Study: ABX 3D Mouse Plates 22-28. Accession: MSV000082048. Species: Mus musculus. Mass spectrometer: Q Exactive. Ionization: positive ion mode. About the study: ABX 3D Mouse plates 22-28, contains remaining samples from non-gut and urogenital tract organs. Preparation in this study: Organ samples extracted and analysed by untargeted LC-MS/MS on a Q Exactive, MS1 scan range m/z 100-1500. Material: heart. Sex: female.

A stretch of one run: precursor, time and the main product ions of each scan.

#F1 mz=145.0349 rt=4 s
    78.9971/0.025
    84.9597/0.142
    97.0075/0.067
    104.0083/0.025
    118.9670/0.023
    121.9658/0.163
    122.0190/1.000

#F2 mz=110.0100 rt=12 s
    68.9824/0.365
    69.9830/0.030
    82.0138/0.205
    86.9927/0.643
    87.9932/0.040
    100.0242/0.643
    101.0249/0.052
    105.0032/1.000
    106.0037/0.075

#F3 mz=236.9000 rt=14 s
    86.0962/0.188
    149.0112/1.000
    162.0419/0.181
    169.9849/0.237
    176.0585/0.419
    176.9705/0.147
    184.0121/0.185
    195.0032/0.204
    209.0429/0.116
    225.1171/0.111

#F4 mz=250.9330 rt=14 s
    65.9445/0.065
    97.0282/0.168
    101.8642/0.068
    114.8924/0.064
    126.0215/1.000
    172.1389/0.070
    209.0085/0.156

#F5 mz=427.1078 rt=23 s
    136.0617/0.625
    159.0276/1.000
    291.0689/0.318

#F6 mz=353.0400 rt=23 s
    65.9981/0.025
    84.9110/0.031
    84.9598/0.057
    129.9688/0.024
    193.0028/0.312
    211.0139/0.141
    218.8082/0.026
    220.9979/1.000
    239.0085/0.355
    255.9918/0.029

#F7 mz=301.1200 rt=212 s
    139.0174/0.052
    206.9283/0.056
    221.2428/0.048
    226.0728/0.119
    227.1147/0.059
    229.0961/0.105
    241.0969/1.000
    242.0999/0.067
    255.1122/0.414
    283.1066/0.513

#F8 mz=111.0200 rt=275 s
    55.0546/0.079
    70.9420/0.529
    70.9580/0.107
    77.9989/0.079
    87.0040/0.293
    88.0042/1.000
    88.9523/0.162
    89.0019/0.273
    97.0094/0.362
    98.0071/0.085

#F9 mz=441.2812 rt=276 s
    96.0185/0.019
    97.0259/0.018
    156.0393/0.055
    169.0468/0.092
    255.1210/0.022
    269.1359/0.132
    323.1461/0.272
    324.1487/0.020
    353.1583/0.038
    441.2829/1.000

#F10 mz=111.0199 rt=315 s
    70.9420/0.370
    77.9988/0.100
    78.9988/0.025
    87.0039/0.534
    88.0041/1.000
    88.9523/0.115
    89.0018/0.218
    96.0092/0.050
    97.0094/0.440
    98.0070/0.109

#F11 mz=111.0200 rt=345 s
    70.9420/0.341
    70.9581/0.054
    72.9374/0.043
    77.9989/0.095
    87.0040/0.601
    88.0042/1.000
    88.9522/0.106
    89.0019/0.263
    97.0094/0.381
    98.0070/0.102

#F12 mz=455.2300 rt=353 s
    155.0100/0.130
    158.9774/0.060
    176.0023/0.056
    182.0198/0.073
    282.2787/0.438
    286.7052/0.061
    317.1776/0.444
    335.1895/1.000
    336.1926/0.071
    394.9941/0.062

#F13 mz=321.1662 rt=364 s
    150.8740/0.026
    236.1420/0.023
    321.1671/1.000

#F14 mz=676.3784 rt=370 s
    57.0703/0.028
    60.0811/0.040
    86.0965/0.451
    124.9997/0.040
    146.9814/0.114
    184.0730/1.000
    313.2722/0.089
    493.3132/0.225
    617.3063/0.075
    676.3771/0.029

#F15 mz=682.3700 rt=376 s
    86.0964/0.452
    146.9813/0.317
    178.9691/0.040
    184.0733/1.000
    185.0766/0.042
    299.9896/0.051
    499.3033/0.166
    512.5501/0.045
    623.2951/0.054

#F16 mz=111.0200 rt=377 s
    70.9420/0.270
    77.9988/0.103
    87.0040/0.591
    88.0042/1.000
    88.9523/0.081
    89.0018/0.240
    96.0090/0.044
    97.0094/0.402
    98.0070/0.129
    106.0146/0.028

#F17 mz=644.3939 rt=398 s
    86.0965/0.411
    124.9998/0.040
    146.9813/0.281
    184.0730/1.000
    238.8718/0.036
    322.2264/0.030
    461.3246/0.167
    468.8387/0.032
    571.1066/0.032
    585.3142/0.047

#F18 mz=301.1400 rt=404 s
    50.9118/0.024
    55.9111/0.023
    86.0964/0.030
    104.1067/0.047
    184.0737/0.071
    240.0995/0.072
    258.0317/0.031
    301.1404/1.000

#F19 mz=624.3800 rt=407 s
    86.0964/0.133
    124.9992/0.031
    184.0731/1.000
    185.0766/0.118

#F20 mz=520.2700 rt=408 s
    136.9309/0.131
    154.9413/0.526
    172.9523/0.413
    210.9671/0.598
    215.9941/0.069
    228.9776/0.216
    421.1997/0.082
    459.2176/0.080
    477.2279/1.000
    520.2698/0.131

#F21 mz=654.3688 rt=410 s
    60.0810/0.021
    86.0963/0.329
    104.1066/0.025
    124.9992/0.026
    146.9815/0.583
    184.0729/1.000
    185.0766/0.024
    471.3073/0.140
    595.3038/0.031

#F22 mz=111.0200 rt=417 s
    70.9420/0.091
    77.9988/0.064
    78.9989/0.037
    87.0040/0.415
    88.0042/1.000
    88.9524/0.024
    89.0018/0.219
    96.0092/0.026
    97.0094/0.399
    98.0071/0.082

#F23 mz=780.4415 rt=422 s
    86.0964/0.518
    146.9814/0.134
    184.0732/1.000
    206.7926/0.064
    498.8661/0.066
    507.5788/0.063
    760.1719/0.071

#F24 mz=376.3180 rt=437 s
    51.0435/0.016
    57.0702/0.018
    67.9329/0.019
    70.0166/0.020
    71.0396/0.019
    101.0116/0.020
    108.0182/0.017
    376.3185/1.000

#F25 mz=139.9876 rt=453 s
    56.9652/0.020
    57.9352/0.152
    74.0966/0.114
    98.9611/0.099
    116.9717/1.000
    139.9876/0.045

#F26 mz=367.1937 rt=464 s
    56.9651/0.153
    74.9622/0.017
    81.0694/0.018
    123.0105/0.023
    172.1854/0.020
    197.0477/0.020
    275.2108/0.021
    367.1940/1.000

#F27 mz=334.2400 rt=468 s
    93.9577/0.047
    121.1128/0.045
    205.1588/0.236
    334.2423/1.000

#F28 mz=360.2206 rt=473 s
    56.9653/0.021
    147.9436/0.021
    319.1939/1.000
    320.1979/0.123
    337.2039/0.601
    338.2102/0.027

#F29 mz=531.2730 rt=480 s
    119.0853/1.000
    120.0889/0.024
    133.0647/0.116
    264.2682/0.428
    265.2717/0.106

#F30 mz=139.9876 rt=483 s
    57.9352/0.159
    74.0966/0.060
    98.9611/0.090
    116.9717/1.000
    139.9876/0.046
